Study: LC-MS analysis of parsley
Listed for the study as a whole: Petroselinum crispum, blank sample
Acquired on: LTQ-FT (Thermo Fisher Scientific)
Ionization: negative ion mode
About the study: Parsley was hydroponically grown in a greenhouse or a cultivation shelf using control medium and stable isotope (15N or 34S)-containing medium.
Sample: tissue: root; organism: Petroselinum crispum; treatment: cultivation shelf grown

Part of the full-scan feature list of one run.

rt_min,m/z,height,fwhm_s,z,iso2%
34.48,525.219,2.0e4,22,1,-
34.52,717.224,1.6e4,11,1,-
34.55,539.235,1.6e4,13,1,-
34.59,525.162,2.4e4,31,-,-
34.59,963.299,1.4e4,11,1,-
34.62,502.157,1.8e4,15,1,-
34.62,677.287,1.6e4,15,1,-
34.69,493.193,1.9e4,25,-,-
34.73,405.050,2.8e4,14,1,-
34.73,537.198,1.8e4,14,1,-
34.76,362.073,1.3e4,32,-,-
34.85,717.188,7.3e4,12,1,8
34.85,835.215,6.0e4,9,1,14
34.88,534.129,2.5e4,29,1,-
34.88,741.246,1.9e4,12,1,-
34.88,652.155,1.6e4,11,1,-
34.91,1027.294,2.6e4,18,1,18
34.91,847.288,1.9e4,22,1,-
34.94,593.209,6.6e4,27,1,-
34.94,728.212,4.6e4,20,-,-
34.94,473.130,2.0e4,34,1,-
34.94,429.140,1.8e4,24,-,-
34.97,583.203,2.3e4,49,1,-
34.99,965.315,2.0e4,15,1,14
35.05,395.168,1.7e4,20,1,-
35.08,517.156,4.6e4,27,1,-
35.08,489.161,1.8e4,26,1,-
35.13,561.146,6.3e4,13,1,6
35.16,517.120,5.3e4,25,1,-
35.16,405.050,1.8e4,15,-,-
35.19,1083.342,6.3e4,18,1,16
35.22,713.230,7.0e4,25,-,-
35.22,1331.470,2.1e4,19,1,26
35.33,495.172,2.8e4,27,1,-
35.37,476.207,3.1e4,20,1,-
35.40,714.233,2.4e4,25,1,-
35.43,579.193,2.0e4,17,1,-
35.46,661.198,4.2e4,18,1,-
35.46,531.172,1.8e4,37,1,-
35.49,505.193,2.9e4,72,-,-
35.52,587.256,2.0e4,12,1,-
35.52,549.125,1.8e4,12,1,-
35.55,659.240,2.3e4,20,1,12
35.58,455.177,2.1e4,20,1,-
35.58,525.219,1.5e4,20,1,-
35.58,508.204,1.4e4,18,1,-
35.58,901.226,1.4e4,16,1,-
35.58,415.138,1.3e4,18,-,-
35.61,442.157,3.4e4,18,1,-
35.67,523.203,5.2e4,20,1,4
35.70,361.150,3.5e4,19,1,-
35.70,619.151,3.2e4,23,1,-
35.70,787.194,1.8e4,17,1,-
35.77,519.172,2.1e4,24,-,-
35.80,547.131,6.1e4,16,1,-
35.80,529.250,3.8e4,16,1,-
35.83,521.188,1.4e4,25,-,-
35.86,520.131,1.4e4,28,1,-
35.93,795.329,2.1e4,13,1,-
35.99,509.224,3.9e4,17,1,-
35.99,407.102,1.8e4,15,1,-
35.99,599.309,1.4e4,13,1,-
36.05,941.351,6.1e4,20,1,14
36.08,915.278,3.4e4,22,1,-
36.08,379.161,3.1e4,18,1,-
36.11,783.235,5.4e4,22,1,10
36.11,810.311,2.7e4,26,1,-
36.11,873.230,2.5e4,11,1,-
36.11,751.266,2.1e4,11,1,-
36.11,705.261,1.4e4,15,1,-
36.14,435.060,4.4e4,17,1,-
36.14,741.188,2.9e4,17,1,-
36.17,935.247,2.4e4,15,1,14
36.17,647.219,2.1e4,22,1,-
36.17,614.181,1.7e4,20,-,-
36.17,525.219,1.7e4,18,1,-
36.17,939.278,1.6e4,13,1,-
36.17,388.089,1.3e4,30,-,-
36.20,809.308,6.7e4,24,-,-
36.20,619.224,4.2e4,15,1,-
36.20,531.135,2.7e4,26,1,-
36.20,967.433,2.1e4,11,-,-
36.20,655.151,1.8e4,15,1,-
36.20,401.109,1.6e4,13,1,-
36.20,989.315,1.5e4,9,1,-
36.20,563.234,1.3e4,22,1,-
36.20,454.135,1.3e4,26,1,-
36.23,735.235,5.9e4,20,1,-
36.27,497.151,7.0e4,25,1,4
36.30,293.124,4.7e4,20,-,-
36.30,511.203,2.8e4,22,1,-
36.33,659.183,2.8e4,22,1,-
36.37,613.177,4.8e4,20,-,-
36.37,415.088,3.5e4,29,1,-
36.37,641.172,2.3e4,20,1,-
36.40,759.235,1.7e4,15,1,-
36.51,485.178,5.5e4,13,1,-
36.51,531.183,2.7e4,13,1,10
36.58,527.235,1.9e4,20,1,-
36.58,433.208,1.6e4,13,1,-
36.58,679.245,1.3e4,20,1,-
36.62,515.141,5.4e4,26,1,-
36.62,435.060,3.6e4,19,-,-
36.62,373.150,2.7e4,15,1,-
36.62,711.235,2.0e4,17,1,-
36.62,431.120,1.8e4,22,1,-
36.62,525.219,1.7e4,19,1,-
36.66,677.229,4.7e4,19,1,-
36.66,433.172,1.4e4,26,1,-
36.69,559.240,2.4e4,19,1,-
36.73,665.230,3.8e4,18,1,-
36.73,609.204,2.0e4,23,1,-
36.76,661.198,5.7e4,18,1,-
36.76,431.156,2.9e4,26,1,-
36.79,771.198,5.7e4,17,1,7
36.82,605.209,2.5e4,23,1,-
36.82,707.240,1.9e4,20,1,-
36.88,361.150,2.6e4,18,1,-
36.88,609.276,1.4e4,16,1,-
36.91,729.188,1.5e4,20,1,-
36.94,603.193,7.3e4,22,1,-
36.94,399.093,2.0e4,20,1,-
36.94,379.161,1.6e4,18,1,-
36.97,445.135,3.0e4,24,1,-
36.97,524.199,2.4e4,36,1,-
37.00,471.151,3.5e4,15,1,-
37.03,461.203,4.2e4,36,-,-
37.03,361.177,1.7e4,15,1,-
37.06,353.088,2.5e4,32,1,-
37.06,515.234,1.4e4,15,-,-
37.09,467.177,4.3e4,16,1,-
37.09,405.050,3.1e4,16,1,-
37.09,453.198,2.5e4,13,1,-
37.09,523.203,2.3e4,23,1,-
37.13,433.208,3.9e4,9,1,-
37.13,587.125,2.1e4,13,1,-
37.13,755.240,1.4e4,14,1,-
37.16,635.219,1.3e4,19,1,-
37.18,473.166,2.8e4,19,1,-
37.18,639.157,1.3e4,16,1,-
37.21,813.209,1.6e4,17,-,-
37.26,823.306,1.9e4,16,1,-
37.26,535.167,1.9e4,20,1,-
37.29,464.141,7.1e4,20,1,-
37.29,437.122,3.8e4,16,1,28
37.29,519.215,1.8e4,335,1,-
37.32,530.188,4.9e4,18,1,-
37.32,849.303,3.5e4,13,1,-
37.32,473.130,2.7e4,18,1,-
37.32,499.146,1.5e4,16,1,-
37.32,757.256,1.3e4,15,1,-
37.32,903.242,1.3e4,15,1,-
37.34,565.250,5.8e4,15,1,-
37.34,919.309,1.6e4,18,1,-
37.40,747.199,1.5e4,17,1,26
37.43,613.235,2.3e4,20,-,-
37.43,861.303,2.2e4,12,1,13
37.45,495.208,1.7e4,23,1,-
37.48,509.151,5.7e4,25,1,-
37.48,405.050,3.0e4,11,-,-
37.48,551.177,2.1e4,19,1,-
37.52,445.135,1.9e4,26,-,-
37.52,421.165,1.8e4,17,1,-
37.52,379.067,1.5e4,12,1,-
37.52,487.146,1.4e4,29,1,-
37.52,531.136,1.4e4,27,-,-
37.54,783.268,1.8e4,12,1,-
37.60,354.102,2.6e4,16,1,-
37.60,821.254,1.5e4,16,1,-
37.63,825.322,2.0e4,12,1,-
37.63,565.214,1.3e4,19,1,-
37.66,563.235,5.6e4,16,1,-
37.66,879.333,2.1e4,12,1,-
37.66,813.209,2.1e4,18,1,17
37.66,463.219,1.7e4,19,1,-
37.66,691.191,1.6e4,14,1,-
37.69,899.302,5.5e4,16,1,11
37.69,997.357,4.1e4,16,1,23
37.69,485.224,3.0e4,16,1,-
37.72,666.240,2.7e4,19,-,-
37.72,685.235,1.4e4,16,1,-
37.72,375.145,1.3e4,15,-,-
37.74,537.198,2.7e4,24,1,-
37.74,573.175,2.2e4,20,1,32
37.74,1121.410,1.9e4,11,1,22
37.74,561.183,1.7e4,24,1,-
37.78,387.166,2.1e4,17,1,-
37.81,725.193,2.0e4,14,1,-
37.85,533.188,3.4e4,18,1,-
37.85,677.230,2.6e4,14,1,15
37.85,563.141,1.4e4,18,1,-
37.88,613.214,2.3e4,35,1,-
37.88,727.245,1.7e4,20,1,-
37.95,525.162,3.3e4,24,1,-
37.99,603.193,2.0e4,24,1,-
38.02,1085.373,2.3e4,26,1,-
38.02,433.172,1.6e4,20,1,-
38.05,361.150,7.2e4,15,1,-
38.05,565.156,1.8e4,24,1,-
38.05,612.165,1.7e4,24,1,-
